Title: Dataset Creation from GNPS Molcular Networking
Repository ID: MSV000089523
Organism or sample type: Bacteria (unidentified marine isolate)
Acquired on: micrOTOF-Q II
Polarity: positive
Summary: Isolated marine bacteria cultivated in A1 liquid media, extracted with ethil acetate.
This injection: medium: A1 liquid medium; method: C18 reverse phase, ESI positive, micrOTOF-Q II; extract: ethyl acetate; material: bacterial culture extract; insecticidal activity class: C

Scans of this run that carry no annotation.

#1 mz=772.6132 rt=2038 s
{110.0558, 582} {292.7148, 272} {301.2865, 353} {302.2693, 276} {303.2111, 272} {321.7474, 401} {322.2344, 250} {357.8540, 228} {491.4219, 224} {772.6075, 10000}

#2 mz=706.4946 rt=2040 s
{383.1408, 2394} {384.1383, 773} {439.2050, 3940} {440.2064, 1158} {495.2657, 3040} {496.2690, 779} {607.3977, 1471} {663.4528, 10000} {664.4628, 4700} {665.4471, 796}

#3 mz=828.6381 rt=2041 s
{254.1403, 6626} {270.6995, 6123} {309.2094, 7124} {320.7422, 7124} {321.7187, 7373} {351.2711, 6626} {471.0907, 10000} {727.2614, 7002} {812.6006, 8374} {828.6295, 8877}

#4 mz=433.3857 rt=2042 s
{85.0933, 2361} {101.0589, 3125} {107.0674, 2708} {271.2662, 3057} {299.3014, 2153} {329.3032, 10000} {374.2366, 3264} {375.3524, 2778} {394.2904, 2014} {415.2501, 3057}

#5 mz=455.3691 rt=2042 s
{247.1619, 92} {407.4016, 105} {424.3588, 105} {435.2986, 89} {451.4382, 92} {452.7860, 97} {452.9593, 129} {453.3596, 1479} {453.7998, 92} {455.3681, 10000}

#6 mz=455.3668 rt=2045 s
{259.1700, 74} {371.1533, 220} {393.3241, 70} {399.3515, 89} {412.1883, 80} {437.3072, 85} {439.3369, 99} {453.0658, 76} {453.3568, 2147} {455.3721, 10000}

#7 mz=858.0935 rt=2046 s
{276.7197, 7720} {308.7288, 7720} {327.1828, 7544} {343.1393, 7544} {390.2023, 8071} {421.2378, 9648} {445.1877, 7192} {501.8193, 10000} {590.4395, 7192} {853.5637, 7720}

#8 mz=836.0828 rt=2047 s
{261.7070, 6543} {327.7355, 8271} {328.7387, 6543} {341.3371, 6792} {349.2527, 8394} {445.3204, 6914} {483.3385, 6665} {495.2873, 6914} {499.4035, 6543} {531.3382, 10000}

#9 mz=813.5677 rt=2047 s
{133.0832, 10000} {297.2163, 5478} {307.1808, 5565} {309.1869, 5306} {317.2064, 7392} {341.3324, 8086} {353.2059, 8177} {377.2096, 5741} {762.3560, 5129} {806.5480, 6871}

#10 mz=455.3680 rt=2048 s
{248.7962, 54} {271.1779, 53} {272.0200, 53} {371.1739, 71} {375.1939, 52} {376.2059, 98} {424.3596, 55} {453.0916, 55} {453.3543, 1826} {455.3681, 10000}

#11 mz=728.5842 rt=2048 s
{117.0888, 523} {133.0951, 268} {301.2695, 746} {389.3214, 272} {560.3563, 361} {685.4349, 2625} {686.4413, 1479} {687.4360, 719} {726.4830, 565} {728.5868, 10000}

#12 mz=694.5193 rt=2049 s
{115.0757, 8149} {117.0897, 6719} {273.1865, 9946} {349.2457, 10000} {408.2962, 7988} {425.3120, 8784} {447.2840, 7354} {465.3441, 7515} {563.3728, 6934} {679.4683, 9155}

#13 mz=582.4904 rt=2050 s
{117.0914, 364} {279.1803, 252} {285.2780, 1355} {286.2821, 231} {301.2741, 459} {329.3039, 2241} {330.3081, 526} {435.3651, 311} {475.3930, 389} {582.4938, 10000}

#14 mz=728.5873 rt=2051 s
{301.2690, 758} {302.2716, 112} {344.2507, 119} {407.3279, 274} {447.3582, 230} {685.4290, 978} {686.4323, 503} {711.5492, 188} {726.5621, 221} {728.5873, 10000}

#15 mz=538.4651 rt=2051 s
{131.1002, 926} {275.2499, 273} {315.2893, 9214} {316.2908, 1704} {333.3013, 829} {373.3269, 988} {374.3353, 378} {522.4564, 241} {536.6141, 420} {538.4671, 10000}

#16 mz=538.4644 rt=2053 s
{131.1044, 1255} {147.0998, 266} {257.2475, 695} {315.2896, 9541} {316.2910, 1315} {317.3012, 282} {373.3283, 1465} {521.4391, 562} {536.6064, 360} {538.4668, 10000}

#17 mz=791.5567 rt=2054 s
{130.1554, 10000} {133.0816, 1530} {333.7776, 1356} {341.3445, 2773} {353.2242, 1443} {377.8066, 1666} {385.3586, 1642} {784.0601, 1405} {784.5673, 1194} {786.0201, 1879}

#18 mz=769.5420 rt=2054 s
{117.0939, 1309} {133.0837, 1542} {265.1581, 1147} {317.7095, 1676} {341.3347, 3530} {355.7911, 1515} {385.3669, 2303} {503.3071, 1111} {761.0267, 3792} {769.5493, 10000}

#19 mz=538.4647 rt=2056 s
{89.0510, 302} {111.1139, 441} {131.1058, 1295} {257.2494, 1262} {315.2892, 10000} {316.2922, 1906} {317.2975, 326} {373.3302, 1371} {374.3380, 465} {538.4673, 9185}

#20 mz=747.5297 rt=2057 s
{117.0894, 2505} {133.0828, 3142} {295.6801, 2423} {341.3400, 3889} {355.7937, 3159} {385.3630, 3835} {739.0208, 4353} {739.5193, 3132} {744.5750, 2277} {747.5380, 10000}

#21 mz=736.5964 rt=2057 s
{255.2318, 3315} {256.2291, 747} {280.1938, 1074} {324.2225, 454} {439.2061, 429} {719.5627, 408} {733.5422, 9224} {734.0098, 433} {734.5480, 10000} {736.5880, 9492}

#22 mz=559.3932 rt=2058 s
{126.0218, 88} {148.9829, 107} {290.0891, 80} {406.4142, 103} {446.4170, 94} {457.2249, 80} {503.2987, 84} {556.4035, 94} {557.4333, 432} {559.3964, 10000}

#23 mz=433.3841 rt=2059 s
{94.0613, 3762} {111.1144, 4036} {122.0545, 6240} {147.1305, 4128} {303.9633, 3394} {343.1797, 3853} {355.1616, 3853} {374.3806, 3303} {393.2971, 4771} {431.4477, 10000}

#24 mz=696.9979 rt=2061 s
{117.0902, 6089} {262.1926, 4570} {291.2141, 7690} {331.2161, 4460} {349.2549, 5122} {389.2516, 10000} {447.2910, 7910} {505.3456, 4570} {563.3848, 4526} {679.4930, 5933}

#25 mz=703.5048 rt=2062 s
{287.1707, 4788} {341.3383, 5166} {355.7882, 3137} {377.8027, 3208} {385.3750, 3184} {397.2411, 3091} {697.4568, 4622} {700.5401, 3091} {701.5080, 3301} {703.5126, 10000}

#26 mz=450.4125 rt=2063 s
{111.1137, 1230} {113.1303, 615} {117.0891, 3726} {118.0901, 672} {299.2998, 5547} {300.2959, 2267} {301.2950, 638} {316.2753, 535} {433.3878, 10000} {434.3857, 763}

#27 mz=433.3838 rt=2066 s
{103.0681, 6479} {113.1270, 6479} {117.0951, 7183} {122.0533, 5776} {201.1811, 6479} {310.2021, 10000} {312.9297, 5493} {365.3047, 5352} {411.8093, 6479} {415.2466, 8169}

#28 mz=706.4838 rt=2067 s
{133.0865, 4050} {341.3465, 5049} {385.3655, 4622} {695.5005, 2993} {697.4556, 2856} {697.9719, 2639} {703.5042, 2756} {704.0060, 5479} {704.5097, 6562} {706.4935, 10000}

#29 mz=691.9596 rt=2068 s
{117.0968, 250} {251.1703, 216} {262.1967, 274} {291.2091, 370} {295.1943, 332} {324.2100, 164} {349.2501, 319} {465.3350, 391} {679.4653, 177} {689.5161, 10000}

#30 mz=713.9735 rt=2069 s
{97.0943, 7468} {258.1673, 9366} {273.1930, 5773} {291.7458, 6199} {302.2090, 9440} {317.1979, 9083} {341.3369, 10000} {411.3576, 6199} {521.2982, 8662} {573.3995, 8097}

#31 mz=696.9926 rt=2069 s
{117.0884, 10000} {273.1830, 5815} {291.2096, 7368} {331.2318, 4163} {389.2485, 8281} {407.2899, 3540} {447.2947, 9521} {505.3396, 8696} {563.3713, 4058} {621.4147, 4949}

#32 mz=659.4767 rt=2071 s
{133.0856, 5264} {265.1654, 6182} {287.1684, 3274} {333.1826, 3328} {336.2502, 3486} {341.3421, 10000} {385.3644, 6128} {397.2417, 4807} {650.9549, 3503} {653.4378, 3979}

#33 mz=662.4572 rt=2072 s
{133.0842, 7695} {254.1455, 2783} {274.1778, 2688} {341.3398, 5928} {353.2186, 3115} {377.2181, 4355} {653.4425, 3340} {657.3666, 3848} {659.9821, 2910} {662.4611, 10000}

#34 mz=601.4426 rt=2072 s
{283.1676, 2218} {295.1994, 2348} {309.7133, 3088} {331.2397, 2696} {353.2356, 2174} {410.7744, 2174} {415.2490, 2304} {581.4468, 2566} {583.4285, 2479} {599.4773, 10000}

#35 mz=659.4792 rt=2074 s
{117.0865, 3093} {133.0826, 4888} {265.1670, 3884} {309.1881, 3140} {327.1964, 3330} {341.3394, 10000} {385.3647, 6685} {527.2940, 3684} {650.9626, 3943} {659.4828, 6777}

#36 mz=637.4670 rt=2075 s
{133.0886, 7852} {276.1711, 9531} {341.3416, 8994} {342.3339, 8052} {353.2148, 9731} {371.2225, 8726} {385.3627, 10000} {397.2398, 9331} {421.2291, 5303} {631.4273, 5972}

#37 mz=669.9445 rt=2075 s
{273.1877, 5283} {311.2877, 4375} {341.3174, 4717} {360.2525, 5059} {371.2231, 4431} {385.3482, 4319} {459.2851, 4431} {529.3693, 6479} {535.2828, 4944} {655.4885, 10000}

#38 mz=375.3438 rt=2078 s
{110.0582, 10000} {111.0424, 2905} {111.1196, 2230} {130.1521, 2771} {274.2936, 1351} {316.2748, 3176} {332.1397, 1757} {333.0779, 1284} {333.3612, 1757} {373.2119, 2433}

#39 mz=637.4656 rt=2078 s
{117.0951, 2849} {133.0824, 6313} {276.1505, 2693} {341.3398, 9614} {353.2142, 5576} {377.2104, 4546} {385.3604, 10000} {628.9544, 3164} {631.4257, 2727} {635.3832, 3252}

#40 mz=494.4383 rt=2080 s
{97.0997, 854} {111.1193, 825} {117.0896, 736} {285.2746, 2190} {286.2815, 673} {329.3046, 10000} {330.3073, 1372} {347.3123, 500} {387.3431, 2083} {494.4373, 4395}

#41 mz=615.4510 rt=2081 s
{111.1164, 4321} {133.0860, 5703} {265.1649, 5957} {283.1755, 5269} {341.3368, 9155} {353.2118, 5420} {377.2049, 5371} {385.3639, 7339} {613.3445, 5781} {615.4474, 10000}

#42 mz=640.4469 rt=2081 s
{117.0849, 2462} {133.0854, 3888} {265.1685, 1918} {283.1707, 2393} {301.2749, 10000} {309.1985, 1884} {341.3390, 3006} {359.2980, 2172} {385.3753, 3157} {631.4258, 2140}

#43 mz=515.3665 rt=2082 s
{271.2269, 120} {279.0557, 114} {290.1853, 114} {297.8741, 144} {454.2354, 125} {512.8115, 193} {512.9143, 120} {513.1307, 130} {513.4094, 2065} {515.3722, 10000}

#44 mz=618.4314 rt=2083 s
{133.0869, 10000} {276.1573, 3958} {283.1795, 3569} {341.3430, 5439} {385.3749, 4731} {386.3600, 4150} {421.2293, 3828} {613.3312, 4365} {616.4541, 6387} {618.4331, 6323}

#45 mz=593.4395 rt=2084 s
{117.0854, 6016} {133.0855, 9351} {265.1595, 5933} {276.1501, 5571} {309.1877, 4512} {331.1596, 8701} {341.3345, 10000} {377.2087, 6465} {385.3627, 9429} {587.4051, 5649}

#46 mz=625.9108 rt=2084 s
{262.1273, 6665} {415.2446, 2791} {418.2643, 2791} {485.3436, 5796} {486.3448, 3008} {530.3604, 5542} {586.4404, 10000} {611.4833, 2463} {622.5433, 3333} {625.9167, 3696}

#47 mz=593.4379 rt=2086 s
{133.0850, 10000} {309.1819, 3064} {341.3426, 5410} {353.2109, 2864} {385.3634, 3489} {397.2471, 2917} {421.2385, 2759} {459.2932, 3196} {491.4091, 2771} {591.3898, 3091}

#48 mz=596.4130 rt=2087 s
{133.0847, 10000} {333.1828, 5225} {341.3369, 4109} {377.2208, 5557} {385.3621, 6460} {421.2365, 5273} {450.7644, 4253} {461.2649, 5156} {463.2429, 4585} {579.4670, 3586}

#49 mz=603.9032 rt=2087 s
{107.1024, 1171} {263.1232, 1046} {309.1934, 1318} {323.2589, 1046} {331.2110, 1715} {339.0973, 1046} {353.2293, 1109} {385.3551, 1171} {579.4828, 1046} {601.4619, 10000}

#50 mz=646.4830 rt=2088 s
{298.1734, 121} {555.4844, 131} {608.4226, 193} {627.3734, 127} {628.9621, 189} {641.7673, 148} {643.4953, 280} {644.5377, 237} {644.6497, 225} {646.4916, 10000}

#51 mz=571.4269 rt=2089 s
{117.0893, 5537} {133.0860, 10000} {309.1841, 7783} {353.2220, 4822} {371.2223, 6025} {385.3729, 8501} {465.2503, 5537} {503.2991, 5698} {569.3041, 5732} {571.4254, 8403}

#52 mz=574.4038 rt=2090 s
{133.0897, 10000} {341.3369, 6156} {353.2292, 4778} {375.2146, 5112} {377.2184, 7050} {385.3601, 5709} {421.2401, 7575} {483.3566, 4253} {547.3248, 4144} {569.3097, 9556}

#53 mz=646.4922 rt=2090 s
{459.2746, 147} {643.4850, 283} {644.5011, 256} {644.6603, 149} {644.8006, 146} {646.4913, 10000}

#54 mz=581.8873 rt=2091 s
{309.1933, 1089} {327.3759, 746} {353.2165, 1045} {371.2222, 2224} {398.2345, 776} {441.3195, 1149} {448.7386, 746} {485.3523, 1194} {499.3814, 865} {579.6640, 10000}

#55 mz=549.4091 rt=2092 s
{117.0869, 3616} {133.0836, 3438} {298.3407, 10000} {299.3503, 3928} {343.3138, 7544} {385.3599, 3438} {401.3629, 4019} {467.2889, 3169} {525.2866, 3794} {535.4589, 3750}

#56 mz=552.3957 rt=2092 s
{283.1673, 569} {285.2831, 1127} {298.3451, 1680} {299.3524, 744} {333.1903, 488} {343.3170, 1337} {344.3435, 535} {377.2004, 720} {421.2365, 709} {550.6308, 10000}

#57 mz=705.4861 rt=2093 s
{284.7255, 241} {300.2177, 249} {316.7252, 245} {372.7625, 253} {447.2820, 321} {504.2959, 287} {621.4398, 262} {679.4346, 279} {703.5035, 925} {705.4875, 10000}

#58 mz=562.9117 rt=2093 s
{93.0630, 2472} {261.1230, 2416} {298.3275, 2698} {309.2727, 9155} {312.3634, 4551} {385.4025, 2360} {399.7750, 2416} {437.3540, 3147} {560.4464, 3259} {561.3936, 10000}

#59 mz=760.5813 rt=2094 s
{117.0880, 961} {310.2090, 839} {377.2527, 828} {617.4267, 1514} {618.4104, 941} {743.5549, 2025} {744.5604, 992} {757.5906, 1084} {758.5825, 1411} {760.5907, 10000}

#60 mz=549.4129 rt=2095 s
{133.0860, 10000} {298.3474, 7378} {333.1847, 3162} {341.3414, 5664} {353.2204, 4731} {377.2160, 7036} {447.4062, 3137} {503.3110, 3750} {525.2670, 4607} {547.3402, 4167}

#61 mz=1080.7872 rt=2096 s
{89.0651, 322} {117.1244, 298} {133.0773, 362} {327.1748, 306} {351.1385, 362} {470.2750, 338} {906.5731, 386} {1063.7311, 306} {1063.8944, 306} {1080.7959, 10000}

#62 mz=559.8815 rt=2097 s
{135.0993, 436} {263.0938, 572} {283.1703, 455} {341.3369, 640} {353.2507, 465} {371.1848, 465} {375.2579, 417} {391.3331, 514} {551.3472, 514} {557.4398, 10000}

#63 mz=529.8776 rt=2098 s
{122.1013, 4623} {133.0841, 5479} {289.1668, 5729} {309.1906, 5176} {327.2059, 5025} {333.1825, 4975} {385.3741, 3669} {485.3469, 4120} {525.2766, 10000} {527.3936, 7187}

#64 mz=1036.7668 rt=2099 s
{112.1140, 155} {117.0813, 240} {133.0971, 184} {319.1915, 141} {385.3681, 132} {841.6588, 117} {1019.7220, 176} {1020.7520, 357} {1021.7518, 231} {1036.7679, 10000}

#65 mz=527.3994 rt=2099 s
{117.0895, 3379} {133.0831, 6250} {287.1462, 3425} {309.1918, 4397} {327.2003, 8613} {377.2072, 4583} {385.3607, 3611} {419.2081, 5229} {441.3096, 3936} {525.2871, 10000}

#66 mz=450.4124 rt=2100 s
{89.0558, 945} {131.1064, 1140} {141.1610, 1189} {269.2434, 1890} {285.2784, 8271} {286.2725, 1148} {343.3180, 10000} {344.3202, 2052} {433.3767, 1808} {450.4095, 2076}

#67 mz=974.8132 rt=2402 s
{158.9588, 404} {430.9110, 10000} {431.9174, 2262} {432.9158, 786} {471.9365, 182} {566.8939, 695} {567.8975, 249} {702.8679, 1038} {703.8387, 133} {838.8518, 288}

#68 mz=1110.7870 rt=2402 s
{158.9638, 1242} {294.9379, 528} {430.9145, 10000} {431.9154, 638} {566.8856, 3140} {702.8632, 2316} {838.8367, 4807} {839.0991, 233} {839.8360, 621} {974.8077, 500}

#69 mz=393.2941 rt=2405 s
{87.0004, 784} {301.1353, 3010} {310.2625, 1411} {315.1518, 972} {315.7940, 282} {357.1635, 627} {374.3094, 878} {391.1326, 376} {391.2258, 439} {393.2974, 10000}

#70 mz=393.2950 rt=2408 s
{124.0722, 974} {149.0276, 1212} {251.0323, 1061} {257.9633, 325} {270.8039, 390} {295.1827, 1212} {298.2086, 649} {301.2029, 757} {374.3003, 736} {393.2983, 10000}

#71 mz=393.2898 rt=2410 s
{149.0225, 3399} {256.9634, 5601} {277.2047, 6603} {281.1284, 7801} {283.0775, 7199} {315.2240, 6603} {356.0108, 7801} {373.3058, 9599} {377.3229, 8602} {379.2755, 10000}

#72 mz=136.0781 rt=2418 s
{90.9741, 1654} {91.0456, 10000} {92.0550, 5112} {94.0683, 3835}

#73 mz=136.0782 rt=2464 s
{91.0521, 10000} {92.0510, 1810} {111.0652, 1681} {120.0462, 1681}

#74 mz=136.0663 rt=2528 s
{91.0566, 10000} {92.0529, 8447} {110.1096, 679}

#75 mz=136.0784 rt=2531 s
{84.3662, 542} {90.6008, 610} {90.9528, 407} {91.0495, 10000} {91.5937, 170} {92.0574, 271} {93.1623, 373} {117.6117, 712}

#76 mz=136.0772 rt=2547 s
{91.0470, 10000} {92.0533, 3428} {92.8037, 762} {94.4836, 619}

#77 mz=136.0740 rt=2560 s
{91.0521, 10000} {91.1734, 1544} {91.2191, 883} {92.0559, 5220} {120.0421, 2646}

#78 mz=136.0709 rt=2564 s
{91.0536, 7588} {91.2951, 2156} {92.0547, 10000} {115.3758, 1724}

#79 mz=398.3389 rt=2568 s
{98.9759, 1342} {117.0637, 1195} {147.1568, 1312} {161.1338, 1224} {282.0259, 1224} {302.0167, 1487} {310.9927, 1487} {328.2872, 1195} {382.3087, 2333} {398.3369, 10000}

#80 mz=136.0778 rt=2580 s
{91.0505, 10000} {91.8872, 1224} {92.0501, 4897} {118.0583, 3877}

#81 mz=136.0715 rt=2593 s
{91.0505, 10000} {92.0500, 1406}

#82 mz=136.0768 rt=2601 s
{91.0508, 10000} {92.0474, 3250} {112.9726, 292} {118.0643, 1459}

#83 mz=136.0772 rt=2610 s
{91.0488, 10000} {92.0466, 461} {109.9833, 276} {120.0554, 2166}

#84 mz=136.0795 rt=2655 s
{91.0526, 10000} {91.5304, 561} {92.0572, 1938} {110.3713, 1224} {118.0643, 4133}

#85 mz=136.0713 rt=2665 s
{91.0477, 10000} {91.2318, 1188} {91.6302, 312} {91.9542, 1312} {92.0611, 2063}

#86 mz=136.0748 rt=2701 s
{91.0550, 10000} {91.3990, 629} {93.6695, 378}
